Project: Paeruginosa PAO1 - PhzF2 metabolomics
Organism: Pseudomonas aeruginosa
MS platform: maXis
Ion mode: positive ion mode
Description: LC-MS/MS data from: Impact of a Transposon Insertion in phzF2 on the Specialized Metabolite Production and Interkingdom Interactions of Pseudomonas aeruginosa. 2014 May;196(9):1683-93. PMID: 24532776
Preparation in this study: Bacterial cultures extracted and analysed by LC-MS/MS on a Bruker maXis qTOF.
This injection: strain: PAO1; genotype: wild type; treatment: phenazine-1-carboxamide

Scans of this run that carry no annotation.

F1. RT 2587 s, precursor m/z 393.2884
391.198 100
281.171 64
264.265 68
239.119 61
146.081 71

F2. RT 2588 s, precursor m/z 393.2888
393.294 100
322.214 40

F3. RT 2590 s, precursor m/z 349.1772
349.182 100
347.286 6
347.157 12
149.025 7
89.997 6

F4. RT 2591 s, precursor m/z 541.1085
538.422 36
526.375 51
503.161 49
417.023 51
340.153 64
302.052 59
301.057 49
299.058 56
270.973 44
225.038 49
158.967 51
135.001 100
129.988 46

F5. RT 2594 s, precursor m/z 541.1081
407.268 45
371.097 53
346.980 40
299.067 45
282.055 35
270.979 78
239.110 63
226.956 40
225.044 47
182.096 53
176.019 53
167.054 50
150.042 53
136.118 55
135.004 100
133.091 57
129.987 37

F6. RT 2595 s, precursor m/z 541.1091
539.328 38
479.018 57
390.217 48
346.971 50
337.158 52
323.190 55
302.063 75
301.063 40
300.056 35
283.046 48
270.985 100
226.958 57
225.047 55
151.041 45
149.046 48
135.002 42
133.987 62
129.989 82

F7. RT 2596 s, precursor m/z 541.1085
417.041 93
402.249 48
361.030 40
301.053 100
299.064 79
284.250 57
283.031 31
249.115 48
226.952 83
221.084 40
202.989 45
194.115 50
167.060 57
158.960 45
135.001 43
129.987 48

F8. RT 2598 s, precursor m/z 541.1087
539.334 38
466.338 42
418.036 40
345.988 47
302.088 44
302.052 40
301.061 64
283.051 38
281.048 56
273.147 44
270.978 36
227.038 38
225.065 49
215.116 49
151.047 47
147.070 42
135.003 100
129.986 33

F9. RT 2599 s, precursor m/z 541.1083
539.368 86
362.038 59
348.969 65
346.979 100
301.064 86
300.063 84
299.059 59
268.984 70
226.956 92
208.123 59
200.954 65
168.055 59
167.059 65
150.050 57
149.047 59
147.064 78
140.018 57
135.006 65

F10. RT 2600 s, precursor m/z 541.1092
470.363 68
441.304 49
405.215 61
379.294 56
300.068 66
299.061 68
283.057 56
270.977 46
200.957 46
197.977 49
158.963 51
151.039 54
150.044 51
149.041 59
148.066 51
135.001 100
129.990 49
106.949 46

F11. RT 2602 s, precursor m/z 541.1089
523.325 47
482.244 51
346.971 60
301.058 70
300.069 100
298.079 40
285.046 55
283.048 45
282.059 66
225.101 45
202.991 49
179.140 40
169.048 40
168.052 40
158.965 45
150.048 40
148.064 51
135.006 79

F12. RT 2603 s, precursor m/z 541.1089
535.095 37
417.027 42
374.934 40
345.017 35
344.031 37
301.060 54
300.061 46
299.067 69
286.064 38
281.052 60
270.973 42
265.965 49
240.100 35
223.068 38
210.989 34
151.054 37
135.006 62
129.989 100

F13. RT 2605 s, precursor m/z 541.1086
539.071 43
508.270 37
416.055 37
364.049 38
362.022 45
301.061 55
299.060 42
283.286 38
282.046 40
281.056 38
202.991 37
167.056 47
150.055 43
149.061 45
149.049 45
147.074 35
138.066 38
135.002 100

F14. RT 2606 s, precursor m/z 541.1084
499.290 45
418.030 49
401.218 39
361.039 41
301.061 100
283.050 61
282.053 41
270.978 59
227.953 43
227.050 39
226.950 63
225.036 47
223.984 41
221.086 43
211.099 43
149.053 73
135.003 61
133.089 51

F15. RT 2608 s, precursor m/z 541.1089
417.038 65
363.030 41
361.026 41
346.981 46
344.021 41
339.162 44
328.970 41
316.106 44
302.066 48
301.065 100
299.064 48
221.093 46
169.056 43
150.050 69
149.063 83
149.042 44
147.063 41
135.005 61

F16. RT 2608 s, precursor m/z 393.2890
393.292 100
391.202 51
280.136 36
123.081 34

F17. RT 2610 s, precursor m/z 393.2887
325.267 72
280.305 72
279.277 76
262.256 66
261.130 83
251.044 66
149.021 100

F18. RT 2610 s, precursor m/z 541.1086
539.263 67
346.976 86
302.060 88
301.064 98
300.072 100
299.067 81
283.051 91
282.049 74
281.054 56
223.072 58
167.057 77
152.034 47
151.050 49
149.066 77
149.045 58
147.066 53
135.005 70
133.085 84

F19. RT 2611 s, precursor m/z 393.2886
393.292 70
353.246 91
231.092 83
203.105 100
172.019 83
120.990 100

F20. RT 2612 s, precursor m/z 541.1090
458.221 41
418.030 41
417.034 67
416.036 44
367.132 39
361.031 58
346.981 83
303.057 50
301.063 100
299.065 95
283.046 55
281.053 65
270.988 39
265.959 36
227.018 41
149.040 85
147.069 36
135.003 88

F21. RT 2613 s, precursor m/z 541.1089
417.030 58
362.030 47
344.964 53
319.068 39
303.053 45
301.061 100
300.061 74
299.062 62
285.059 38
281.047 46
241.094 45
167.054 41
158.974 34
151.040 37
150.053 43
149.066 36
149.045 59
136.006 36

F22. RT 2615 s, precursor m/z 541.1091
539.323 40
419.039 37
417.033 100
346.977 46
329.960 38
303.057 33
302.059 52
301.064 79
300.065 57
299.061 88
241.092 40
169.058 32
151.042 48
150.046 43
149.044 60
147.066 32
135.004 71
129.985 37

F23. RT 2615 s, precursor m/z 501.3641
499.359 10
455.220 5
437.239 4
435.234 5
226.988 5
226.952 27
161.021 5
159.968 5
158.964 100
90.978 9

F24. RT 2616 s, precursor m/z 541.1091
419.021 30
418.031 31
417.036 38
347.977 28
346.975 36
328.966 24
302.060 32
301.060 93
300.062 66
299.063 100
283.051 52
282.052 36
225.065 25
168.059 31
149.047 44
147.068 29
135.004 39
129.990 48

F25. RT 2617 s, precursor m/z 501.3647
499.468 10
499.361 13
462.303 9
437.236 15
367.285 8
339.301 8
318.887 10
294.944 13
227.959 8
226.951 59
172.014 9
164.009 9
159.968 22
158.965 100
158.810 13
155.019 9
153.003 9
90.978 10

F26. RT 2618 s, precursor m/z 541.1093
418.032 50
417.032 70
416.042 53
361.027 61
346.967 49
302.060 62
301.059 100
300.063 49
299.059 80
283.047 72
282.044 70
281.052 51
265.953 53
150.043 74
149.045 82
147.065 53
135.003 51

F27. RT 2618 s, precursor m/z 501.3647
499.350 9
447.792 5
437.234 6
294.946 9
291.266 7
228.151 7
227.958 9
226.952 48
195.091 5
176.975 6
173.008 6
158.964 100
116.052 7
109.066 6

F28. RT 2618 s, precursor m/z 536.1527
416.037 12
415.035 31
359.030 37
344.976 18
326.967 12
301.059 19
300.060 34
299.062 100
282.049 17
281.052 31
225.042 12
223.061 15
221.081 10
168.056 12
167.056 21
151.041 9
149.046 31
147.066 37

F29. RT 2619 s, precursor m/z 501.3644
437.226 10
392.204 6
294.942 5
256.237 6
228.951 4
226.951 50
194.043 7
164.012 7
161.023 7
158.964 100
137.017 6
121.016 5

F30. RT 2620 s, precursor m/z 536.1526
416.042 15
415.035 26
359.029 21
344.977 21
341.019 10
301.059 24
300.063 43
299.061 100
283.054 13
282.052 19
281.051 35
240.095 13
239.094 14
225.043 13
223.065 9
167.056 23
149.045 45
147.067 17

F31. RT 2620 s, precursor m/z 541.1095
301.058 100
300.065 59
299.063 34
282.053 34
226.955 37
167.057 58
151.041 32
149.047 31
135.005 41

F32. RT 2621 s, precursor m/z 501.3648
499.353 5
437.226 15
435.223 6
346.178 6
294.954 6
226.953 58
172.017 6
161.023 6
160.968 6
158.965 100
154.006 6
137.009 7
90.977 6

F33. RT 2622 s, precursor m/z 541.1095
346.979 79
301.060 89
300.062 82
283.050 77
282.057 100
223.069 82
135.002 73

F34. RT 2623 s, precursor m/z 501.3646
499.382 6
499.345 11
499.233 5
463.287 7
459.242 5
437.241 5
433.299 6
299.055 5
230.932 6
226.950 43
176.016 7
171.016 6
159.965 6
158.964 100
123.011 7

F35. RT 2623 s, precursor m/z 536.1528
415.040 17
361.025 7
359.032 7
346.976 8
344.977 19
326.967 9
301.059 22
300.063 22
299.061 100
283.049 10
282.053 15
281.052 32
239.094 11
223.067 7
221.085 8
167.057 25
149.046 22
147.066 27

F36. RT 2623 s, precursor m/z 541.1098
417.033 95
302.061 80
301.062 100
299.059 74
221.086 61
149.046 88
135.004 76

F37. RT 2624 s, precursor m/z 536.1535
417.037 6
416.036 11
415.039 13
359.028 13
344.973 18
326.965 9
301.060 13
300.063 22
299.062 100
282.057 13
281.051 36
239.098 12
223.062 10
221.085 6
168.054 11
167.056 25
149.045 29
147.065 15

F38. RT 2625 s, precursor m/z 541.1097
417.032 51
346.972 54
301.063 100
300.062 55
299.065 39
283.048 49
282.051 45
281.050 46
240.099 37
149.047 74
135.005 40

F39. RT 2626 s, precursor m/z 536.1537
416.039 16
415.040 20
359.031 18
345.980 12
344.978 19
301.062 10
300.065 33
299.062 100
283.053 10
282.050 14
281.052 39
239.096 12
225.044 10
223.064 12
221.086 15
167.056 23
149.045 45
147.066 29

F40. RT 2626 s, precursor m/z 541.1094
301.063 100
299.065 64
283.050 57
282.052 57
281.048 47
149.045 53
147.067 57

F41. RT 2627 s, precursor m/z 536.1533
416.040 10
415.036 20
359.029 15
345.975 7
344.975 14
326.965 8
301.062 8
300.063 32
299.063 100
282.052 11
281.051 39
239.095 9
225.044 10
223.066 16
167.057 25
150.048 9
149.045 36
147.067 17

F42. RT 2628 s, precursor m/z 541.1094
362.027 42
346.975 44
302.062 38
301.063 100
300.063 47
299.060 39

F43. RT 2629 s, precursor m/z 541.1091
361.033 57
302.063 73
301.060 100
300.065 56
167.054 61
149.047 79

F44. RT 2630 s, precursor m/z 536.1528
417.039 10
416.038 12
415.037 21
359.029 11
344.978 13
301.061 18
300.062 30
299.063 100
283.048 7
282.052 10
281.053 26
239.098 10
225.044 8
223.065 14
221.087 8
167.055 28
149.046 34
147.067 22

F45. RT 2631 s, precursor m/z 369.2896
325.340 76
309.166 90
98.057 100

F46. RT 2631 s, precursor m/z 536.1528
416.033 10
415.038 14
360.029 9
359.030 16
345.979 6
344.977 15
301.062 12
300.061 14
299.062 100
282.052 7
281.052 26
239.096 6
225.041 11
223.063 7
167.056 22
150.045 7
149.045 24
147.065 16

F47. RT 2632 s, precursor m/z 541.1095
418.032 63
417.036 66
301.059 88
300.064 100
299.059 74
283.052 78
281.048 86
149.046 76

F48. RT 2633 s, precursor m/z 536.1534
415.038 22
359.030 22
345.977 12
344.976 31
341.016 9
326.968 13
301.061 14
300.062 26
299.061 100
283.047 8
282.053 12
281.052 39
239.098 16
225.042 11
223.064 11
167.055 26
149.045 30
147.066 24

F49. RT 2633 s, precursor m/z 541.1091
417.039 56
361.031 37
301.059 100
300.065 36
283.053 53
149.047 55
135.004 43

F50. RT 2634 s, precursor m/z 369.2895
140.142 100
111.120 100

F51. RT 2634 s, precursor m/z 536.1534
417.038 9
416.041 14
415.038 27
360.030 11
359.031 11
344.974 19
301.062 29
300.064 32
299.063 100
282.052 14
281.051 36
239.099 20
225.042 9
223.065 12
221.084 9
167.055 26
149.046 63
147.067 31

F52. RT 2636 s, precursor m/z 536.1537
417.034 5
416.035 8
415.036 19
359.029 18
344.976 20
301.059 19
300.062 19
299.062 100
283.049 9
282.054 10
281.052 24
239.097 11
225.042 7
223.064 15
167.057 22
158.964 5
149.045 31
147.066 11

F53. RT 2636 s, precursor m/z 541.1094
417.034 39
302.060 37
301.058 100
300.063 56
299.062 60
283.050 78
239.094 40
167.054 40
135.003 42

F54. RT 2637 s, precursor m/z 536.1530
417.037 8
416.038 9
415.038 20
359.027 22
345.978 9
344.979 25
301.059 8
300.062 32
299.061 100
282.053 11
281.051 50
239.093 11
225.042 9
223.066 12
221.086 10
167.056 17
149.045 35
147.066 25

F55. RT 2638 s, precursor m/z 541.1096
346.980 26
302.061 40
301.059 100
300.065 37
299.061 47
283.046 32
281.051 29
150.046 42
149.045 39

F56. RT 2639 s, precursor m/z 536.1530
417.036 12
416.039 10
415.034 37
359.025 22
344.978 23
301.061 20
300.062 31
299.062 100
283.046 12
282.052 27
281.050 64
240.097 9
239.097 20
223.064 10
221.083 9
167.056 27
149.046 53
147.066 18

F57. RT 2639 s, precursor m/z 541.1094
417.036 37
301.060 100
299.060 55
167.057 39
147.065 39
135.005 44

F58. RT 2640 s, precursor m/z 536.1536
415.035 36
360.031 8
345.976 9
344.976 20
341.014 11
326.965 11
301.058 27
300.062 49
299.062 100
282.052 20
281.050 48
240.093 11
239.095 18
223.061 11
221.085 10
167.056 39
149.044 39
147.065 34

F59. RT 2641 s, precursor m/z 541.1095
418.030 67
417.040 60
302.059 96
301.062 100
299.060 95
227.040 66
151.042 67
149.047 87
147.066 65

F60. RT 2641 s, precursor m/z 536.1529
416.037 12
415.036 24
359.028 10
345.976 9
344.976 22
301.061 13
300.062 23
299.062 100
283.049 11
282.053 10
281.051 29
240.095 10
239.095 15
223.062 11
167.056 29
150.048 12
149.044 38
147.066 22
